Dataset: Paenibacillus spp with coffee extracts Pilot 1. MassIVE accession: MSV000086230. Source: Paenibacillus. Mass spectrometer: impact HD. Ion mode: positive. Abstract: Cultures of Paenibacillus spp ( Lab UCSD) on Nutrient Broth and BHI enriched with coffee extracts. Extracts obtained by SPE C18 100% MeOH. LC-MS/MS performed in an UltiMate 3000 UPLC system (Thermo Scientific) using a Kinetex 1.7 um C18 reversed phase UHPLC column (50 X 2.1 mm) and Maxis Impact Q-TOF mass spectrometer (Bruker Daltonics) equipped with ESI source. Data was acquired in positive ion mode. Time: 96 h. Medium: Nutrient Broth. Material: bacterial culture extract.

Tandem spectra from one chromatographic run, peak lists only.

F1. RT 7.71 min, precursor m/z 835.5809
mz,intensity
835.580,100
806.560,11
807.060,8
809.213,6
809.550,5
807.563,3
809.884,3
808.882,2
833.563,2
775.522,2
775.192,2
685.437,1
779.528,1
779.863,1

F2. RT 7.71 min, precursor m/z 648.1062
mz,intensity
648.106,100
629.093,29
628.759,25
629.429,17
629.761,6
628.087,4
628.421,3
644.771,2
644.437,2
630.093,2
104.955,1
175.108,1
645.103,1
186.971,1

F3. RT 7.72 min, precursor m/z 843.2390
mz,intensity
843.237,100
806.559,89
807.061,75
807.561,36
808.063,17
794.536,15
794.205,11
794.869,8
779.860,6
808.565,6
823.559,4
795.204,4
779.529,4
796.803,4

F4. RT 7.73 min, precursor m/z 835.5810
mz,intensity
835.580,100
806.558,4
809.213,4
807.058,3
809.545,3
779.864,2
157.094,2
809.883,2
808.878,1
779.530,1
833.562,1
833.888,1
813.887,1
813.551,1

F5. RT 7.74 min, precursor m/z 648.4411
mz,intensity
648.441,100
628.759,31
629.094,21
629.426,10
629.762,5
628.419,2
630.098,2
628.083,2
646.761,1
447.283,1
104.955,1
608.430,1
438.280,1

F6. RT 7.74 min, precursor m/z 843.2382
mz,intensity
843.238,100
806.561,33
807.060,30
807.559,16
794.537,11
794.872,10
794.203,9
795.205,5
808.060,5
779.526,5
814.216,5
813.890,4
785.188,4
780.192,4

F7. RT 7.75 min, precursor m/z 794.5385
mz,intensity
794.538,100
753.521,9
753.268,9
753.767,7
748.001,5
753.021,5
770.522,5
745.842,5
770.183,4
775.531,4
754.019,4
747.741,4
745.508,4
775.188,4

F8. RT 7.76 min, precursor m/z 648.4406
mz,intensity
648.440,100
628.759,19
629.092,17
629.426,8
629.761,4
646.762,2
628.420,1
117.058,1
628.083,1
630.099,1
608.425,1
447.282,1
186.099,1
505.331,1

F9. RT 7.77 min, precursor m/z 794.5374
mz,intensity
794.538,100
753.518,10
753.270,10
753.022,7
753.770,6
770.520,5
770.182,5
770.853,4
773.509,4
745.843,4
754.020,4
747.496,4
764.847,4
747.997,4

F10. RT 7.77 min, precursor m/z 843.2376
mz,intensity
843.237,100
794.540,13
807.060,12
806.555,12
794.869,9
794.203,8
779.860,7
779.528,6
807.563,6
814.217,5
813.889,5
795.206,5
814.553,4
785.532,4

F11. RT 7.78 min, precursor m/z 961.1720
mz,intensity
961.174,100
931.650,41
932.151,39
932.650,15
959.660,14
933.152,5
835.584,4
836.079,4
877.261,3
843.241,3
911.278,3
958.002,3
906.607,3
836.584,3

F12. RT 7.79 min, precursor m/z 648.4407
mz,intensity
648.440,100
628.759,14
629.092,11
629.427,8
629.761,2
630.090,1
608.420,1
186.974,1
628.089,1
175.107,1
628.422,1
389.246,1
646.761,1

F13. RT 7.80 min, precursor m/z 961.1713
mz,intensity
961.171,100
932.151,28
931.647,28
959.657,19
932.649,10
836.079,5
835.579,5
877.259,4
933.150,4
911.284,3
877.593,3
958.001,3
876.926,3
940.633,3

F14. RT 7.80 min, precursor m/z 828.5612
mz,intensity
828.560,100
157.093,7
779.862,7
779.524,5
808.877,4
809.213,4
780.196,4
770.513,4
799.539,4
811.557,4
782.535,3
215.141,3
826.556,3
780.532,3

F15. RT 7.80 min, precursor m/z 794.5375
mz,intensity
794.538,100
753.518,12
753.265,11
753.769,7
753.014,6
754.016,6
746.170,5
770.515,5
745.500,5
765.182,5
770.847,5
770.183,4
738.755,4
764.845,4

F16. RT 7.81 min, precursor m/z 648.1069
mz,intensity
648.107,100
629.093,7
628.758,7
629.429,4
629.760,1
608.416,1
117.056,1
609.425,1
447.291,1

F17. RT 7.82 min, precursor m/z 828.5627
mz,intensity
828.562,100
779.861,8
779.526,7
157.094,7
780.200,5
809.220,4
826.576,4
811.563,3
782.294,3
804.538,3
799.543,3
811.310,3
215.142,3
799.871,3

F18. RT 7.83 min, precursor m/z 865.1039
mz,intensity
865.103,100
835.580,48
862.584,41
862.919,32
862.251,28
836.083,27
863.252,18
836.583,13
863.584,12
843.238,9
843.573,7
842.900,6
843.911,5
837.083,4

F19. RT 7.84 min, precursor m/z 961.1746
mz,intensity
961.174,100
959.664,15
931.651,11
932.152,10
932.652,4
835.578,4
836.080,3
911.285,3
877.261,2
876.931,2
958.338,2
836.586,2
877.592,2
910.950,2

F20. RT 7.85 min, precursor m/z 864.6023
mz,intensity
864.602,100
862.587,40
862.920,34
835.581,30
862.251,28
836.082,23
836.581,9
843.239,6
843.575,6
842.904,4
814.221,4
813.889,3
843.904,3
837.086,3

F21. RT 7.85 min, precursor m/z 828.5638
mz,intensity
828.562,100
779.862,7
779.528,6
780.198,4
157.093,4
799.541,3
770.852,3
826.566,3
809.543,3
799.212,3
770.512,3
774.853,3
782.540,3
782.294,3

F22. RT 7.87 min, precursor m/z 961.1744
mz,intensity
961.173,100
959.661,14
932.151,4
931.650,4
932.652,2
877.591,2
835.584,2
911.284,2
911.621,2
877.260,2
876.928,2
836.083,2
896.604,1
896.941,1

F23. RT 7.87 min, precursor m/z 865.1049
mz,intensity
865.105,100
862.585,39
862.920,32
862.251,29
835.581,21
863.255,20
836.081,15
863.589,11
836.585,7
813.889,4
843.236,4
813.551,3
842.908,3
847.906,3

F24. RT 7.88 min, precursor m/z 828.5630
mz,intensity
828.562,100
779.863,7
779.533,7
157.094,5
799.214,5
782.541,4
780.201,4
808.559,4
826.563,4
764.852,4
770.188,4
799.547,3
798.875,3
787.775,3

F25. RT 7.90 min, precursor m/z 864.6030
mz,intensity
864.603,100
862.588,37
862.921,30
862.251,27
835.581,9
836.082,6
813.886,4
836.587,2
813.553,2
814.224,2
843.235,2
843.572,2
814.555,2
847.917,1

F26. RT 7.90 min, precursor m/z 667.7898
mz,intensity
667.790,100
648.107,44
648.443,36
648.777,18
649.112,8
647.435,3
647.769,3
519.255,3
649.449,3
664.439,2
665.354,2
664.189,1
649.777,1
233.154,1

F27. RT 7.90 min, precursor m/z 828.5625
mz,intensity
828.563,100
779.868,8
780.200,7
779.527,7
787.778,6
799.547,5
799.207,5
811.312,4
804.544,4
782.547,4
648.110,4
826.313,4
782.040,4
811.560,4

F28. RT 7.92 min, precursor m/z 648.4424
mz,intensity
648.442,100
117.056,1
389.246,1
608.422,1
447.287,1

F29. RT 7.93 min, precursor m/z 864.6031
mz,intensity
864.602,100
862.584,34
862.921,24
862.252,21
835.579,3
813.887,3
813.557,2
814.223,2
836.084,2
157.094,2
847.913,1
847.572,1
833.567,1
843.229,1

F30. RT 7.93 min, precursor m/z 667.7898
mz,intensity
667.790,100
648.108,28
648.441,27
648.776,16
649.113,6
649.441,2
647.435,2
647.766,2
519.260,1
666.111,1
665.359,1
664.184,1
621.415,1
389.240,1
